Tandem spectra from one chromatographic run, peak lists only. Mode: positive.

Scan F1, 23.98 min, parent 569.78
57.84:4 91.46:42 158.95:26 188.91:2 226.71:100 294.76:4 363.09:3 569.45:4

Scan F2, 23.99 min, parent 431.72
59.82:2 91.46:100 101.46:20 158.95:96 226.71:57 430.10:9

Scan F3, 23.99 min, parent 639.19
59.82:2 91.46:39 158.95:18 226.71:100 227.71:4 294.75:3 363.09:3 638.94:5

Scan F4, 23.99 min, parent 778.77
91.46:65 158.95:26 178.89:4 226.71:100 227.71:5 294.75:12 363.09:24 431.72:7 500.62:4 778.66:6

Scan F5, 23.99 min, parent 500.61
91.46:88 158.95:82 226.71:100 228.71:2 238.90:2 342.34:2 484.82:2 500.21:2

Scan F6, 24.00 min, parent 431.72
59.82:3 91.46:100 101.46:18 158.95:92 159.95:3 226.71:64 227.71:4 430.10:7

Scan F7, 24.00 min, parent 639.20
91.46:27 158.95:17 185.99:3 224.70:3 226.71:100 363.10:3 431.72:2 636.87:2 638.85:4 638.94:7

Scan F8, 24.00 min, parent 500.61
91.46:99 92.45:3 93.44:3 158.95:88 159.95:4 199.94:3 226.71:100 227.71:3 294.75:6 499.03:2

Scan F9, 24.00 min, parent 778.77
91.46:69 158.95:19 178.89:4 226.71:100 227.71:4 292.74:4 294.75:12 363.09:12 431.71:5 778.58:3

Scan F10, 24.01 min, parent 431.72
91.46:100 101.46:19 158.95:97 159.95:4 226.71:65 227.71:3 430.10:8

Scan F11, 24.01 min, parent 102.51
58.83:33 59.82:17 60.81:15 72.72:3 73.72:4 74.72:34 102.49:3 102.51:100 102.57:1

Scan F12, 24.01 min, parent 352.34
81.51:8 81.58:100 94.48:17 108.38:6 115.33:6 122.28:6 136.20:10 150.13:11 165.07:16 193.95:47

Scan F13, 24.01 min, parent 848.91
91.46:98 156.95:7 158.95:44 226.71:100 227.71:7 292.74:6 294.75:8 363.09:50 431.72:26 500.62:8

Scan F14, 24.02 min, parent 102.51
48.16:1 58.83:26 59.82:44 60.81:6 72.73:12 73.73:3 74.72:34 102.51:100

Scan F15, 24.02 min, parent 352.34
81.51:19 81.58:100 91.46:16 94.48:14 122.28:11 136.20:11 150.13:22 165.06:8 193.95:68 209.89:13

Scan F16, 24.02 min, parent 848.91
91.46:100 101.46:5 158.95:33 212.79:6 226.71:79 294.75:7 363.09:42 364.10:7 431.72:33 500.62:8

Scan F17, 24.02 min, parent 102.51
58.83:17 59.82:50 60.81:5 63.65:2 72.73:6 73.71:1 74.72:34 75.72:2 102.51:100

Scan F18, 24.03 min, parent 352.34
81.58:100 82.58:9 91.46:9 94.48:37 108.38:12 150.12:10 165.06:10 191.94:10 193.95:40 209.90:10

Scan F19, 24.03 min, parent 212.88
65.74:8 143.15:10 144.14:10 144.15:16 169.01:91 170.01:31 171.01:9 197.90:48 198.90:13 212.88:100

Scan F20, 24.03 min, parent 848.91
91.46:100 156.95:7 158.95:25 174.04:4 226.71:85 227.71:5 292.74:5 294.76:8 363.10:21 431.72:22

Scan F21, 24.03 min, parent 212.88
118.32:4 142.15:4 143.14:5 155.07:4 169.01:23 170.01:36 171.01:4 197.90:17 198.89:5 212.88:100

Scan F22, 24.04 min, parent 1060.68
91.46:85 158.94:17 158.95:98 174.04:21 226.71:100 294.75:21 363.09:39 431.72:71 500.62:29 569.78:31

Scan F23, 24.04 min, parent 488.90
81.51:7 81.58:8 91.46:23 149.06:6 158.95:6 163.10:6 165.07:16 193.94:9 226.71:10 488.90:100

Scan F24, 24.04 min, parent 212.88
55.81:6 95.45:4 143.15:5 144.16:11 155.07:10 169.01:56 170.01:36 196.89:5 197.90:27 212.88:100

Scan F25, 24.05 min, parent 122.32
53.84:8 77.64:8 79.64:12 80.62:5 91.52:6 92.53:5 105.41:8 105.43:9 106.42:18 122.32:100

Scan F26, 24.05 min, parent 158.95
65.68:12 77.64:12 91.46:100 103.43:9 115.33:19 129.23:8 130.23:18 143.15:5 156.09:9

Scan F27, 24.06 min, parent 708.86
91.46:62 156.95:3 158.95:15 226.71:100 227.71:6 294.76:8 363.09:8 706.61:8 708.57:9 708.68:7

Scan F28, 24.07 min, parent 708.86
91.46:61 156.95:4 158.95:19 183.98:3 226.71:100 363.09:14 431.72:4 706.62:3 708.56:10 708.68:7

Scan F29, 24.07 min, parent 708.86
91.46:57 158.95:10 226.71:100 292.74:3 294.75:4 363.10:9 649.92:2 650.95:3 708.56:4 708.68:4

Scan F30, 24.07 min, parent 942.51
73.68:19 101.46:18 149.09:10 174.04:12 175.97:13 224.82:11 226.71:13 355.18:11 389.33:12 942.51:100

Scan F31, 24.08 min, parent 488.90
94.48:7 134.24:5 150.12:10 158.95:13 165.07:14 191.92:6 193.95:6 209.89:4 488.90:100 488.95:8

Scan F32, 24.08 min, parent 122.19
53.84:19 62.75:10 63.65:100 65.63:36 77.64:33 79.62:10 79.64:58 106.42:46 107.42:32 122.32:19

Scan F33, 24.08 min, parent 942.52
91.46:9 158.95:11 164.88:9 206.82:12 207.83:11 232.92:9 357.20:9 388.43:9 940.93:15 942.51:100

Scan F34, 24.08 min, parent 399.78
60.83:5 63.71:7 81.58:23 91.46:5 165.06:9 200.88:9 315.05:5 399.76:6 399.78:100 399.82:5

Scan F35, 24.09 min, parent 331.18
130.16:12 134.24:9 158.08:9 229.86:9 285.95:8 294.02:9 301.00:10 315.07:8 316.10:16 331.18:100

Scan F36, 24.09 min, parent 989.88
57.84:7 91.46:100 158.95:29 159.95:8 226.71:47 294.75:8 363.09:30 431.72:38 500.61:7 569.78:8

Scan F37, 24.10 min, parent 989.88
69.72:12 91.46:100 156.95:8 158.95:35 224.70:8 226.71:36 363.10:24 431.72:43 500.62:10 639.19:8

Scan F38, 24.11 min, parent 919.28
91.46:100 158.95:47 174.04:11 226.71:65 294.75:10 295.76:6 363.09:36 431.71:28 500.62:5 569.78:7

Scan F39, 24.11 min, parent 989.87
91.46:100 158.95:35 174.04:11 226.71:38 284.74:7 363.09:31 431.72:34 500.61:9 569.78:12 987.18:9

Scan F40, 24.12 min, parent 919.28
91.46:100 156.95:17 158.95:64 174.04:20 226.71:76 294.75:22 363.09:59 431.72:46 432.74:12 500.61:11

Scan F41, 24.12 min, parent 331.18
105.35:9 115.33:8 143.15:8 158.09:6 183.98:10 230.84:7 272.90:8 301.01:13 331.14:10 331.18:100

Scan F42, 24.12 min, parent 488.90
81.51:10 81.58:15 91.45:5 158.95:5 165.07:25 193.95:10 216.69:12 226.71:12 488.86:8 488.90:100

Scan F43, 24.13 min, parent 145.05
63.65:79 104.32:15 122.19:23 132.12:100 133.11:2

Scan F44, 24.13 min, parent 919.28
91.46:19 158.95:31 226.71:100 363.09:6 431.72:13 500.61:8 569.78:16 639.20:17 708.86:15 778.76:6

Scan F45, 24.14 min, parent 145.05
63.65:100 91.41:2 104.32:14 122.19:21 132.12:84

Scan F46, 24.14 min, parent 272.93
63.65:6 81.52:7 84.60:10 93.53:10 139.04:23 145.05:7 159.06:11 172.91:7 183.94:9 272.93:100

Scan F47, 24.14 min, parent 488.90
81.51:11 81.58:20 91.46:8 108.38:6 158.95:8 165.07:8 193.95:10 226.32:6 488.87:9 488.90:100

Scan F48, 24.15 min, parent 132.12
46.92:6 52.81:2 58.83:3 59.82:11 60.79:3 63.65:100 65.63:44 65.74:3 70.73:3 103.43:2

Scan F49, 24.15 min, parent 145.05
63.65:100 91.41:3 104.33:12 122.19:21 132.12:61

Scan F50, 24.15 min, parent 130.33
46.92:10 59.82:8 60.79:21 60.81:7 73.63:6 74.72:14 83.61:8 88.62:100 89.61:8 130.33:84

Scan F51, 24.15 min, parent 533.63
91.46:6 133.25:6 158.95:8 226.72:5 237.87:5 325.11:5 350.36:5 433.19:5 533.63:100 533.72:15

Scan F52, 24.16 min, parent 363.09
91.46:100 92.45:3 158.95:47 226.71:15

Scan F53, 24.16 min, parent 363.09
91.46:100 158.95:38 226.71:12

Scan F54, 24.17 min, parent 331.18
99.39:17 111.39:14 118.32:18 145.15:13 158.09:24 159.09:16 171.03:30 257.88:11 284.92:12 331.18:100

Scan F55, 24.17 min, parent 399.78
81.58:62 91.46:11 122.28:11 150.12:8 151.18:9 156.95:14 158.13:11 164.06:8 193.95:9 399.78:100

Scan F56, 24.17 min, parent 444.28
59.82:4 71.74:3 158.95:7 189.00:3 258.88:3 286.05:5 371.45:3 413.00:3 421.97:6 444.28:100

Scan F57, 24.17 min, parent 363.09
91.46:100 158.95:44 226.71:17

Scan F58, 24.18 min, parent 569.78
91.46:34 158.95:21 160.94:2 224.70:3 226.71:100 227.71:2 228.71:2 569.45:3

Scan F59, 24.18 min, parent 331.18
57.85:11 95.53:8 102.51:12 158.09:13 188.90:9 284.92:8 331.12:10 331.15:18 331.18:100 331.23:11

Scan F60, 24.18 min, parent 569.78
91.46:49 92.45:2 158.95:22 224.70:3 226.71:100 227.70:5 255.95:3 294.75:3 363.09:2 569.44:7

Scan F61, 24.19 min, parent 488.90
81.51:22 91.46:10 120.32:6 165.07:6 193.94:12 216.69:9 226.71:13 488.86:8 488.90:100 488.96:7

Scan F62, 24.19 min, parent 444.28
85.59:3 121.32:5 128.32:4 171.07:6 203.88:4 220.87:4 224.85:5 400.69:3 403.82:7 444.28:100

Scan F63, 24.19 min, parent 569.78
91.46:34 101.47:3 156.95:2 158.95:23 226.71:100 227.71:4 294.76:4 569.44:5

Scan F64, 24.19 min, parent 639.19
91.46:44 92.45:4 158.95:18 187.99:3 226.71:100 636.87:4 638.84:4 638.94:8

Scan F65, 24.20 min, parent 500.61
60.83:2 91.46:86 101.46:3 135.24:2 147.12:2 158.95:62 159.95:2 224.70:2 226.71:100 500.22:4

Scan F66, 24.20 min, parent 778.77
91.46:76 101.46:4 158.95:10 160.99:4 178.89:6 226.71:100 294.75:7 363.09:17 431.72:14 778.67:14

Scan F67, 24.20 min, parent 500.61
91.46:49 101.46:2 158.95:52 159.95:2 226.71:100 227.71:4

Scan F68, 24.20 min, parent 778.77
91.46:80 158.95:16 159.95:4 178.89:6 226.71:100 294.75:10 363.09:27 776.41:4 776.59:5 778.67:6

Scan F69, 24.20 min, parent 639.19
91.46:81 158.95:14 184.98:3 226.71:100 227.71:8 282.00:3 294.75:3 363.09:6 636.88:5 638.94:15

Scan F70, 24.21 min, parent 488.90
46.89:4 81.51:5 81.59:6 91.46:19 158.95:11 165.06:5 193.94:13 216.69:7 221.89:5 488.90:100

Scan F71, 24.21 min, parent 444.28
56.83:7 59.82:6 91.46:6 102.51:11 174.94:5 176.50:9 237.86:6 257.87:7 377.48:6 444.28:100

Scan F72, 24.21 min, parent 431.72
91.46:100 101.46:6 158.95:82 159.95:3 226.71:54 430.10:4

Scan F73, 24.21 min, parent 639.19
91.46:59 158.95:23 159.09:2 162.02:2 201.96:2 226.71:100 227.71:3 294.75:5 363.09:10 638.94:9

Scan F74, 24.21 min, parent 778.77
91.46:59 158.95:25 226.71:100 227.71:6 294.75:11 363.09:22 431.72:20 776.60:4 778.59:6 778.67:10

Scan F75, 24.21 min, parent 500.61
91.46:73 93.44:2 101.46:5 133.23:2 158.95:95 207.90:3 226.71:100 227.71:8 228.71:4 499.09:2

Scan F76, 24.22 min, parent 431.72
59.82:3 91.46:100 101.46:16 158.95:98 159.95:4 226.71:66 227.70:4 430.10:14

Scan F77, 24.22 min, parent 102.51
58.83:15 59.82:24 60.80:6 60.81:3 72.73:7 73.71:3 73.72:4 74.72:26 102.42:2 102.51:100

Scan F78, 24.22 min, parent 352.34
81.51:14 81.58:100 82.58:10 91.46:23 94.48:28 95.48:18 150.13:12 165.07:25 193.95:44 209.89:9

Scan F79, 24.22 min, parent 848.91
91.46:100 98.52:4 156.95:4 158.95:21 172.03:3 226.71:59 294.75:13 363.09:21 431.72:22 500.61:6

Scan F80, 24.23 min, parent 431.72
91.46:100 101.46:17 158.95:78 159.95:3 226.71:62 430.10:6

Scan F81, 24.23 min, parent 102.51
51.85:4 58.83:32 59.82:53 60.79:3 60.81:5 61.79:3 72.72:18 74.72:44 102.51:100

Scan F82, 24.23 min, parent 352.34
81.51:11 81.58:100 91.45:44 108.38:10 150.13:9 158.09:12 165.07:25 193.95:48 194.95:11 209.89:13

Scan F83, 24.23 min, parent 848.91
91.46:100 156.95:4 158.09:4 158.95:25 226.71:65 294.75:8 363.09:37 364.10:3 431.72:21 500.63:3

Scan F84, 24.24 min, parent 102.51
46.93:2 58.83:20 59.82:48 60.81:5 61.80:3 72.73:10 73.72:1 74.72:28 102.48:1 102.51:100

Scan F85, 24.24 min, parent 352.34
81.51:7 81.58:100 91.46:16 94.48:10 108.38:11 136.20:7 150.12:22 165.06:12 180.97:8 193.95:48

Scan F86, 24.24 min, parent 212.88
93.52:6 118.32:5 120.32:3 144.15:11 168.01:9 169.01:46 170.01:37 197.90:40 198.90:5 212.88:100

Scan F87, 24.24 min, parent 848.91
63.71:6 91.46:98 158.09:6 158.95:47 226.71:100 292.74:8 294.76:16 363.09:51 364.10:8 431.72:43

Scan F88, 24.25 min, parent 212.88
115.33:2 128.23:4 143.15:5 144.16:5 155.07:4 169.01:24 170.01:32 171.01:4 197.90:19 212.88:100

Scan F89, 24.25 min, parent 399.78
60.80:9 71.74:12 81.58:23 135.11:6 164.06:11 165.07:7 185.99:7 193.95:11 343.25:7 399.78:100

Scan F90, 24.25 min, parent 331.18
97.49:9 132.26:8 158.09:11 174.04:8 193.94:18 223.90:8 271.89:10 284.74:12 316.09:8 331.18:100

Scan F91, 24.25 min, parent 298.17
47.92:12 57.84:17 65.74:11 74.52:13 74.72:20 91.45:17 101.46:11 230.84:10 297.99:16 298.17:100

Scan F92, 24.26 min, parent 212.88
115.33:5 144.14:11 153.06:6 155.07:8 155.08:5 158.09:5 169.01:59 170.01:26 197.90:33 212.88:100

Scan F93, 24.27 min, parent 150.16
93.53:11 106.42:15 107.41:12 108.40:12 109.23:12 120.32:12 134.24:27 135.21:18 135.24:21 150.16:100

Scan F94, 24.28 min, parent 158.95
65.68:15 91.46:100 102.43:9 116.33:10 130.24:23 132.24:11 140.90:4 143.15:21 144.14:9

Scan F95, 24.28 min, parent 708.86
91.46:40 158.95:12 226.71:100 227.71:7 294.75:14 363.09:6 431.71:3 706.61:6 708.56:5 708.68:6

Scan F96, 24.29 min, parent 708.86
91.46:45 156.95:3 158.95:9 226.71:100 227.71:3 294.76:4 338.18:3 363.09:11 706.61:4 708.68:4

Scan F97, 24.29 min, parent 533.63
57.84:5 91.45:13 101.46:10 106.42:4 207.90:4 228.93:4 285.01:4 390.70:4 499.19:4 533.63:100

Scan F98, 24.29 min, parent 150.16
77.64:19 105.43:11 106.42:17 109.23:11 119.32:13 120.32:11 122.32:19 134.24:12 135.24:48 150.16:100

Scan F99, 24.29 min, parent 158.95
65.68:6 91.46:100 91.53:6 92.45:3 101.40:3 114.38:3 130.23:7 132.24:4 159.08:14

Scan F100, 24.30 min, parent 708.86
91.46:50 158.95:12 226.71:100 227.71:5 294.76:6 363.09:10 431.71:3 706.61:3 708.56:4 708.68:10

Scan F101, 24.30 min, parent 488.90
81.51:8 81.58:9 91.46:8 158.95:10 165.07:11 209.89:11 216.69:7 226.71:10 294.49:8 488.90:100

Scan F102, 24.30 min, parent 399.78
57.84:11 63.70:9 71.74:8 81.59:13 101.46:8 123.27:8 209.90:10 236.89:7 399.74:14 399.78:100

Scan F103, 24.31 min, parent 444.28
69.72:5 91.45:9 148.16:8 201.88:9 218.86:5 271.88:7 298.98:5 370.56:5 444.28:100 444.39:6

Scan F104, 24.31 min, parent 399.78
60.83:7 69.74:14 81.58:11 86.52:8 101.47:8 102.48:8 146.15:7 193.95:8 399.74:10 399.78:100

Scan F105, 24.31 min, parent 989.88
91.46:100 156.95:19 158.95:55 226.71:60 242.67:7 306.03:7 363.09:51 431.72:41 432.73:12 569.77:12

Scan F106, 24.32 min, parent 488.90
81.51:13 91.45:13 136.20:10 158.95:11 193.95:14 216.69:9 217.92:9 226.71:14 488.86:9 488.90:100

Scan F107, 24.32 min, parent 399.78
81.59:24 91.45:7 165.07:6 193.95:9 230.83:9 238.78:6 281.91:6 339.20:7 389.58:9 399.78:100

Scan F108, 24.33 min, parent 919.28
91.46:9 158.95:58 226.71:100 363.10:13 431.72:23 569.77:26 639.19:33 708.86:12 778.77:8 919.12:13

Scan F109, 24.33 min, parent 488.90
133.13:5 157.09:5 158.95:8 165.07:10 171.03:6 174.04:6 193.95:11 226.71:15 488.87:6 488.90:100

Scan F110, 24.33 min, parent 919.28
158.95:26 226.71:100 227.71:7 363.09:12 500.62:11 569.78:11 639.19:15 708.86:16 778.77:9 919.12:7

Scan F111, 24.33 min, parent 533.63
91.45:16 129.24:6 158.95:19 195.94:7 237.90:11 246.88:7 298.48:7 377.58:6 533.63:100 533.72:15

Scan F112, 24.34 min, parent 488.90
81.51:11 81.58:13 91.45:15 94.48:9 101.46:6 111.35:6 158.95:13 165.07:15 193.95:21 488.90:100

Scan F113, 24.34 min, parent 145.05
63.65:58 104.32:16 122.19:28 132.12:100

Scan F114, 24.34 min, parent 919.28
91.46:100 156.95:9 158.95:26 174.04:9 226.71:48 294.75:9 363.09:36 366.21:7 431.72:39 500.61:12

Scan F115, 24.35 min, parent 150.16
65.64:9 79.64:11 92.52:11 93.52:8 93.53:9 106.42:14 108.42:8 134.24:23 135.24:48 150.16:100

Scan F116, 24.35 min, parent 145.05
63.65:64 104.32:14 122.19:23 132.12:100 133.11:2

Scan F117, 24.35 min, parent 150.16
77.65:9 91.53:8 92.52:6 93.53:6 106.42:17 119.32:9 134.24:14 135.24:21 136.23:8 150.16:100

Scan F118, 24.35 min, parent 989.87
91.46:100 156.95:22 158.95:16 226.71:58 363.09:26 431.72:60 500.61:15 569.77:7 987.18:10 990.24:9

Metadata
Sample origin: Pseudomonas aeruginosa
Instrument: timsTOF Pro
Study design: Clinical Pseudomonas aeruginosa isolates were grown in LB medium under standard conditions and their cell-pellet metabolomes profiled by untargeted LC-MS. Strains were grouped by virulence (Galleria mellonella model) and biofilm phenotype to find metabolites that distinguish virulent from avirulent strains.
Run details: time: grown to OD600 about 2; extract: methanol; method: reversed-phase C18 LC-MS, ESI positive, timsTOF Pro; strain: isolate MHH16050; material: bacterial cell pellet; medium: LB medium
Project: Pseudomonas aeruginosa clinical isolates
